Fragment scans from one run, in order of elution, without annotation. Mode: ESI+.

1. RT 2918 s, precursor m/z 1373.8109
308.2527 116
669.9476 244
699.8547 572
704.8859 218
726.3313 155
788.5604 113
866.0415 289
904.5171 109
930.0663 100
1002.3531 151
1005.8711 95
1043.1962 178
1064.3690 137
1078.4274 177
1102.4465 167
1287.5187 99
1317.7394 211
1321.4973 169
1338.1412 177
1339.4604 320
1356.3143 999
1357.4822 233

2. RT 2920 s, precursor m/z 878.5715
287.1302 609
344.3107 290
578.1810 160
614.7677 181
644.6409 241
679.6145 162
715.8264 167
718.3446 153
737.8154 224
748.7695 150
793.9629 765
806.3077 219
815.8425 181
819.0172 521
820.9542 415
833.7411 492
834.8534 261
844.0482 344
860.0491 329
860.8616 999
861.9575 238
869.3468 159

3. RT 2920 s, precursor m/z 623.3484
117.0698 24
323.0696 12
399.0989 216
427.1303 15
455.1607 772
511.2207 999
511.3427 13
567.2601 26
567.3362 53

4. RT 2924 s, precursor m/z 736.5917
184.1333 158
256.0272 999
271.3219 88
476.5258 110
477.6668 70
509.6618 64
537.5702 49
549.8112 62
550.7887 49
551.7882 371
595.7494 312
623.7898 44
624.7251 60
673.8301 81
677.0688 63
678.8279 70
680.7235 158
691.8949 38
717.9523 101
718.9125 268
719.7769 422
720.9111 34

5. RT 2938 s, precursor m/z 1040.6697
459.4865 18
518.6594 28
536.7212 197
554.7169 61
571.5955 26
609.4452 16
698.8102 42
716.8273 17
717.9188 16
757.8427 16
769.7155 20
860.9205 125
861.9635 19
878.8529 103
885.8701 23
928.0671 52
929.2234 31
1006.2532 16
1008.9244 29
1022.2400 36
1023.0646 999
1023.8375 53

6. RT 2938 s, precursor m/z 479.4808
127.1214 137
137.1394 397
151.1322 999
165.2015 490
166.1589 131
191.2321 294
401.7005 89
422.6939 107
424.4421 116
433.7213 135
434.7515 156
435.7261 209
443.6973 439
444.6888 622
452.7984 96
461.6696 851

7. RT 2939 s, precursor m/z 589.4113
477.6601 27
515.7693 31
529.6766 14
531.7533 51
533.5418 999
543.9337 24
544.6482 120
553.7711 19
570.7986 41
571.7695 203
572.7426 26

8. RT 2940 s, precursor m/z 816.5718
184.2161 240
185.1732 69
246.3093 78
534.8206 61
550.7731 121
602.7997 57
603.9102 67
631.8665 999
700.8965 60
703.5144 58
704.8947 104
731.7690 81
756.9150 51
757.8724 77
758.8735 159
780.9835 96
781.8750 53
782.9502 94
784.6132 335
798.0182 71
798.8707 843
799.8467 293

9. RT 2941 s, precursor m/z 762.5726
184.0899 186
185.0961 24
575.6528 112
576.7374 163
577.7076 999
578.6429 19
620.7347 10
621.7097 53
629.7849 12
649.0410 11
649.8259 12
650.7556 13
659.8254 11
663.7136 25
702.2190 11
702.9224 18
704.7395 249
727.7863 12
731.7565 19
744.2500 18
744.8969 54
745.7739 38

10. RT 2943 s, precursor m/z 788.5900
184.1746 336
185.1816 16
465.5258 11
501.5403 11
601.7639 98
602.7393 151
603.7762 999
604.7316 41
605.5881 16
629.8390 12
647.8855 17
659.8313 11
660.8248 11
712.9609 14
725.6687 14
729.0070 13
730.8799 222
743.5652 12
761.3616 11
770.0013 13
770.9316 65
771.8510 25

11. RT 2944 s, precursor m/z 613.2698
221.2611 19
239.2932 469
339.4069 16
340.1510 241
356.2130 19
357.1867 19
358.1655 21
555.6129 11
557.4564 31
594.6334 63
595.7765 242
596.4117 999

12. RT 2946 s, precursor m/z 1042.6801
518.7761 18
519.8649 33
536.7618 40
537.7589 58
538.7731 92
554.9125 19
556.7961 44
662.9061 25
700.8082 27
729.7465 21
850.0446 24
862.9518 90
880.8531 117
902.8866 18
923.6108 53
951.1261 20
951.9271 150
983.1899 42
984.2961 27
997.2075 29
1025.0216 999
1025.8524 26

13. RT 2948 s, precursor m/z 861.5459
508.6199 44
518.8809 135
519.8207 153
520.7515 204
521.8401 61
537.8381 107
538.8088 297
601.8484 197
602.8082 419
628.9766 43
677.9734 110
700.9482 49
730.8757 191
731.7998 999
732.8081 61
750.0200 100
750.8683 77
803.3462 69
804.8535 56
828.0531 42
844.8887 382
846.0146 80

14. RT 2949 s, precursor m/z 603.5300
133.1269 136
135.1725 141
145.1650 166
146.1406 100
147.1864 121
161.1854 103
175.2259 157
187.1887 145
190.2180 130
266.3265 193
528.6913 212
529.8039 236
545.7359 335
546.7719 194
547.6456 381
557.7596 107
566.8061 264
567.7737 237
584.8650 245
585.7433 999
586.7750 272

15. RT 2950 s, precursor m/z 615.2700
239.2779 236
240.3022 36
340.1828 65
341.2790 28
342.0833 101
475.6761 33
484.6889 13
501.8988 21
503.8035 34
515.5880 25
516.5958 32
539.9611 17
556.7578 22
558.5904 23
559.6378 15
564.9041 24
570.8383 16
578.7562 14
582.3918 27
596.7106 84
598.1702 999
607.1188 18

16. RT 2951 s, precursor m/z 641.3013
100.1118 162
106.9430 59
138.9468 58
154.9870 59
226.7742 65
231.9159 65
251.0788 60
279.2849 62
328.3574 101
369.7435 68
379.1121 58
393.0710 64
441.2601 76
473.2760 96
484.2308 217
524.3195 68
529.2224 120
529.3417 768
540.2948 162
578.3616 65
585.2904 76
585.4058 999

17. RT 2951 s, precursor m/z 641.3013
516.7990 57
517.6289 28
529.6844 95
538.7999 43
539.6342 56
541.6816 98
542.6830 151
557.7220 49
565.7469 35
578.6279 33
580.7971 52
582.6896 31
583.7072 97
584.6743 117
585.6085 999
595.1835 70
596.4948 428
597.6642 33
605.8204 40
622.8436 268
623.7686 436
624.7235 100

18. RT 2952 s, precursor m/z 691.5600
184.1439 999
185.0956 292
186.1152 92
578.7272 12
631.7032 10
635.7269 17
672.9023 75
673.7739 160
674.8553 12

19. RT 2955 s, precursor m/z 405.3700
293.3393 999
294.1358 37

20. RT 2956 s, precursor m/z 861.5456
507.7083 75
518.7252 361
519.7367 662
520.7828 66
521.7291 73
536.7150 176
537.7393 588
601.7837 704
676.8424 210
699.8456 132
715.6309 80
730.7332 999
749.7943 140
761.8390 56
773.5315 59
786.0961 55
801.6573 90
815.9609 65
829.9370 51
831.6743 59
843.1943 110
843.8862 236

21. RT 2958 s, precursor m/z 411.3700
243.1738 9
300.3254 9
392.3892 5
411.3723 999

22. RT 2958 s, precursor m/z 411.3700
125.1079 227
217.2131 774
243.2998 999
256.0762 149
354.7885 178
380.7194 158
381.7620 134

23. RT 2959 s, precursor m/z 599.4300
268.3370 171
339.4207 71
362.7407 57
440.5413 59
454.7061 60
468.7070 67
482.6911 134
483.6809 71
496.7283 101
497.7054 48
510.8171 125
524.7738 89
538.8315 67
539.7800 44
541.7123 135
542.6025 339
543.5645 590
562.9041 89
563.9608 51
580.7968 999
581.7305 993
582.5696 59

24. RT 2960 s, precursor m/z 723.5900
104.1442 15
104.8842 12
112.1336 12
116.1323 16
184.0731 999
185.0767 238
186.0775 100
190.1065 17
191.7850 14
208.8234 14
251.7570 15
355.3693 28
385.8455 15
425.7116 14
432.5274 15
457.2479 15
540.4742 134
584.9680 15
599.6667 16
664.4665 109
712.2736 14
723.5997 24

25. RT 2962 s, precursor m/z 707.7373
125.0001 11
184.0729 999
185.0763 97
186.0772 97
187.0811 19
303.2483 11
339.9921 11
354.3714 103
355.3757 114
652.4221 16

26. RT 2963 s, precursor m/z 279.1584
149.0976 196
149.8282 15
205.1155 999
205.8248 120
261.2770 16

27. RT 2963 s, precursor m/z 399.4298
97.1008 59
105.0328 90
108.1188 40
120.0671 49
133.1712 47
161.8932 48
189.1979 43
199.0726 163
227.0736 48
281.1364 40
298.7857 54
331.8581 40
354.3706 69
370.4039 250
371.4067 999
380.3879 68
381.3896 377

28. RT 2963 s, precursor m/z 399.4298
105.0516 24
129.0912 16
145.1427 18
149.0929 18
177.1897 21
199.1963 152
241.2668 19
262.7553 18
298.0135 22
299.2550 999
300.2845 49
300.9099 28
321.3575 28
325.3667 19
341.9825 15
343.3672 83
353.6715 45
355.4044 361
369.7220 89

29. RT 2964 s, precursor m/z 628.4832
345.4096 291
415.4642 57
424.6809 60
470.7500 115
482.7396 61
484.8321 54
489.0284 60
489.7687 59
497.6083 60
535.7409 58
541.6174 500
554.8779 107
568.8102 80
570.7234 99
571.6709 67
572.7530 153
582.8052 71
592.8951 94
593.9229 58
609.7197 324
610.8298 999
611.7512 302

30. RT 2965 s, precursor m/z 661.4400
399.1713 33
493.2498 100
549.3123 487
605.3752 999
661.4376 897

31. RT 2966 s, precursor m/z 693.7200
124.9989 15
146.9813 169
184.0729 999
185.0766 140
186.0776 27
340.3562 160
354.3719 682
547.4708 66
569.4518 127

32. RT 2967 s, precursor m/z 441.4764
101.1342 43
149.1276 50
156.1787 464
157.1745 372
203.2348 197
231.2469 137
235.2151 63
273.3085 999
273.9742 69
287.3407 45
301.3588 86
302.3155 37
303.3172 61
356.6805 62
381.3809 232
394.6595 86
397.7740 49
413.6971 66
425.4405 50

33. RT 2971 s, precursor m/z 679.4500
184.1900 774
185.2038 130
186.2311 30
397.4887 13
508.5982 13
562.7093 23
567.7549 76
578.9073 16
580.8834 17
605.6697 40
610.3446 19
615.7319 24
620.9822 33
621.7419 23
623.6130 548
624.3546 15
632.1981 16
633.8039 19
634.8478 14
660.9557 83
661.6938 999
662.6924 119

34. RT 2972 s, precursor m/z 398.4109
97.1010 25
106.9099 15
258.8994 11
277.9345 13
300.3258 19
335.0164 13
336.3126 13
341.3553 21
350.3799 11
352.3931 35
354.3716 59
368.3886 32
370.4037 999
380.3876 357

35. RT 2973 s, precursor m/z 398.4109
111.1430 156
118.8354 150
168.8283 193
170.1514 204
199.2301 393
214.2506 153
219.2472 412
229.2408 330
244.3013 143
254.9367 151
268.2912 566
299.2882 999
311.2508 225
314.3577 135
335.3982 164
356.4275 381
358.7818 183
366.4525 220

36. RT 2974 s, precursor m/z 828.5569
184.0866 371
476.5426 254
520.4969 98
559.7606 315
574.3776 241
621.7042 102
643.7571 257
716.8701 109
730.8481 151
731.7952 135
741.7222 195
743.8792 341
748.5436 121
752.7393 128
767.4478 105
768.7603 665
769.8501 118
770.8309 249
782.9802 109
794.9429 128
810.7655 999
811.8501 398

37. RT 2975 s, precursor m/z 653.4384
185.1204 26
215.2293 51
229.2801 14
245.1867 43
263.2415 20
265.2908 60
369.4131 23
411.4442 94
529.4706 443
530.2912 38
531.5516 240
547.5087 640
553.7604 11
581.6606 12
590.7922 14
593.7221 15
595.6817 24
597.6178 78
608.9429 17
617.7545 17
635.5676 999
636.4529 47

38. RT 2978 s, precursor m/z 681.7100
343.2331 999
369.0959 83
507.0115 99
569.5927 86
580.5502 84
597.5812 100
600.8406 86
602.1249 104
605.8400 103
607.7583 111
618.9510 195
621.7816 268
623.8373 195
624.6432 113
625.6464 736
636.2816 128
648.8682 87
649.8016 269
663.1960 142
663.8223 724
664.6570 189
673.1777 79

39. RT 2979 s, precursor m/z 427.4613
111.1469 27
123.1008 15
169.1084 15
185.1506 598
217.2664 94
245.3041 42
259.3090 39
269.2753 519
289.8988 17
297.3416 353
299.2800 56
315.3116 999
316.3819 17
319.3925 17
353.9709 23
355.3786 35
370.7578 45
380.6705 33
391.4201 40
395.7166 16
399.7488 15
409.5046 565

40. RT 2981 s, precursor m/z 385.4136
117.1287 45
171.1432 114
175.1665 88
176.1484 33
177.2112 61
183.0165 36
232.1979 36
237.2264 53
273.1724 41
293.3613 37
324.6767 66
327.3976 54
338.4162 68
341.3209 999
342.1176 182
342.8259 30
354.3905 176
355.4227 233
376.0695 53

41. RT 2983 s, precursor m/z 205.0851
95.1339 170
123.1657 53
135.1605 999
144.9627 146
146.1061 163
148.1811 49
159.1926 338
163.1905 758
163.9344 43
177.1325 372
188.0056 47

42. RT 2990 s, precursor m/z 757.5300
124.9995 26
138.1279 28
140.1431 19
155.0095 26
184.0729 999
185.0766 182
186.0774 66
207.9969 18
309.2786 16
339.2885 39
359.2757 11
569.4398 16
725.6122 12

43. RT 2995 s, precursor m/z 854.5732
184.1899 85
307.2585 88
540.8336 93
577.7332 130
603.6774 90
669.7698 179
677.7874 84
723.0508 90
741.9486 240
742.9032 209
753.8490 246
767.0616 97
767.7931 218
769.8085 115
778.9084 110
782.6106 96
789.9486 125
794.8671 149
796.8063 163
805.8939 89
836.8354 999
837.7693 709

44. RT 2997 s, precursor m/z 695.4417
184.0730 699
185.0766 208
186.0773 108
228.2037 86
255.2312 73
256.2342 78
363.1708 76
403.2025 112
418.2256 78
459.2647 122
471.1927 100
479.2339 107
480.2412 132
495.2645 101
509.2434 81
527.2543 999
535.2958 194
536.3041 133
583.3167 612
591.3588 207
639.3783 102
647.4221 143

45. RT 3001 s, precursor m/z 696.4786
265.2417 85
341.3734 70
461.2752 82
480.2453 96
481.2444 169
527.2519 126
528.2579 614
529.2598 999
536.2997 103
537.3041 316
538.3057 149
568.3223 131
584.3177 346
585.3223 862
592.3643 111
593.3668 429
594.3737 99
618.8632 70
641.3775 219
649.4360 215
652.6795 91
686.7252 77

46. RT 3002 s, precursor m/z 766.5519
106.9222 19
133.0857 25
184.0730 999
185.0770 150
186.0774 60
216.1695 25
217.0534 25
337.0725 21
475.6927 19
495.0260 22
511.2583 54
512.7263 24
552.2720 21
567.3246 115
580.0702 21
623.3856 107
633.0131 22
679.4442 24
687.7871 20
766.5493 34

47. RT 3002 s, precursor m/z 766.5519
184.1482 206
185.0984 51
372.6873 29
377.4248 84
390.4377 36
581.7994 35
608.7914 31
623.6417 204
624.8851 37
625.8141 270
634.9176 33
678.7177 65
679.6869 999
680.6935 77
685.8867 33
705.8835 54
706.8374 82
707.8071 165
708.8470 86
747.8175 61
748.8207 336
749.7228 520

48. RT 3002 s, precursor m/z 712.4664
571.7256 118
572.6807 219
577.7919 10
694.7642 14
696.6366 999
697.6455 20

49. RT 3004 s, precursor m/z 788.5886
184.1211 153
476.9370 11
601.7637 40
602.7021 60
603.7027 344
604.6017 19
647.7853 11
675.9891 10
676.8195 21
690.7294 11
703.7690 17
728.8114 18
729.8201 40
730.7385 999
731.4020 49
743.8881 16
770.8992 54
771.9216 22

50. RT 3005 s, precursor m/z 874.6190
195.0759 467
196.1711 999
197.1978 27
613.8544 24
614.8792 40
616.8004 30
667.7715 25
689.8431 530
702.3500 44
761.8561 58
776.0088 33
794.0764 26
813.9086 24
814.8159 30
815.9318 44
816.8916 70
826.9824 33
838.7186 31
840.9624 63
856.0322 34
856.8994 155
857.8373 28

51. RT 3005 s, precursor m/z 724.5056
146.9820 25
184.0708 30
281.2471 65
439.1979 29
440.2068 25
495.2684 48
496.2661 155
511.2598 266
512.2620 447
542.4927 40
550.3190 26
551.3252 48
552.3323 136
567.3217 352
568.3253 999
606.3749 46
608.3895 33
623.3872 138
624.3882 760
662.4399 29
679.4471 27
680.4496 225

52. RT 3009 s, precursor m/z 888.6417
195.0432 220
210.1998 999
211.2462 366
307.2833 23
561.5990 35
575.7540 25
603.9044 31
628.7632 25
629.7911 47
732.0780 32
759.1768 33
759.8662 23
776.8040 35
777.9684 34
813.8577 28
829.9968 28
831.9225 46
853.9877 29
857.8591 143
871.2048 117
871.9138 248
872.9172 51

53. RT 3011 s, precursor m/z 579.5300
123.1170 173
135.1500 198
137.1219 189
149.1426 183
151.1830 234
166.2050 94
177.2223 98
222.2828 113
240.3051 855
267.2836 264
321.3886 722
322.3962 999
323.4022 143
503.6828 113
504.6709 735
505.6592 131
522.6517 184
523.5339 147
560.7328 394
561.7097 253

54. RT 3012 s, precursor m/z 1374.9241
408.7653 299
515.6275 127
520.7141 132
562.5292 115
619.6385 154
671.7921 189
683.3683 148
689.7277 130
730.8470 308
747.0706 235
747.7924 256
897.6547 145
1099.5715 194
1136.5757 158
1246.0850 228
1250.0000 312
1263.3163 213
1280.0664 117
1317.3105 999
1325.0850 114
1329.2094 196
1357.5128 385

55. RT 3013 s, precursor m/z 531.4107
111.1348 82
123.0785 23
169.1837 12
185.2001 41
273.3058 437
291.2770 330
345.3146 999
345.9668 66
363.3337 34
419.3867 91
471.5731 13
473.6724 24
475.4829 351
476.4214 10
495.7013 11
512.7238 110
513.5964 708

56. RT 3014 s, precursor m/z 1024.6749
475.5743 14
502.8098 42
520.6316 394
538.7209 40
682.8405 55
698.7635 13
699.8042 23
700.7958 26
743.7483 15
844.9037 158
862.9437 167
912.1147 13
925.4489 17
929.7411 10
967.0670 14
993.0488 19
1006.9481 999
1007.6738 44

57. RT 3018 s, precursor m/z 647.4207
479.2345 92
535.2968 639
591.3595 999
647.4221 689

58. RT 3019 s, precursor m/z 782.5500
184.1509 999
185.2294 238
186.2150 53
208.0132 19
262.1071 19
599.6909 41
641.7365 81
647.6718 239
669.8912 31
670.8085 32
679.7235 25
695.6631 400
696.6263 18
719.8527 21
722.8287 82
723.7371 237
724.8772 30
738.7600 18
742.8086 29
763.8810 97
764.8508 161
765.7739 72

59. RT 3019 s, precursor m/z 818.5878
184.2321 233
478.9097 170
535.6195 89
568.0579 82
601.6984 125
609.8304 150
633.7904 359
648.2885 100
662.9526 86
677.8236 76
698.0299 95
701.7997 106
705.7249 160
706.9255 190
730.4628 76
732.0502 138
759.2043 406
760.7977 242
773.7438 150
786.8912 93
800.8622 999
801.9501 213

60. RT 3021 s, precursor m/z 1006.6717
490.6741 43
502.0164 29
502.6907 665
503.3735 27
504.6877 118
520.0878 34
520.6912 999
521.4287 48
664.7736 15
682.0476 16
682.7810 201
844.8317 552
845.6000 25

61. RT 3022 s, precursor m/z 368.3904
97.1208 999
111.1457 579
165.0461 118
242.2722 359
255.2035 160
268.3358 596
270.3395 395

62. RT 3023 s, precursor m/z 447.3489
99.1233 152
137.1735 15
141.1175 556
149.0694 176
150.0486 47
151.0714 32
165.1860 15
167.0899 21
177.2240 16
181.1696 17
287.8997 30
289.1820 999
307.2432 293
335.4176 18
349.3910 14
363.4333 26
387.4528 30
391.4674 41
409.3766 25
429.5276 341
430.4008 29
431.2254 107

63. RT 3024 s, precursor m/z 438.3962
97.1364 11
140.1177 11
154.1304 340
154.8213 36
300.3746 31
340.4191 999
341.0226 49
382.3959 21

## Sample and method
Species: Homo sapiens
Instrument: LTQ Orbitrap Velos
Preparation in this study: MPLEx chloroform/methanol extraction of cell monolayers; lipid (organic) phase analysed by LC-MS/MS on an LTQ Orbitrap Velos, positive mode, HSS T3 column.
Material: primary human airway epithelial cells
Time: 48 h
Treatment: icMERS-CoV infection
Method: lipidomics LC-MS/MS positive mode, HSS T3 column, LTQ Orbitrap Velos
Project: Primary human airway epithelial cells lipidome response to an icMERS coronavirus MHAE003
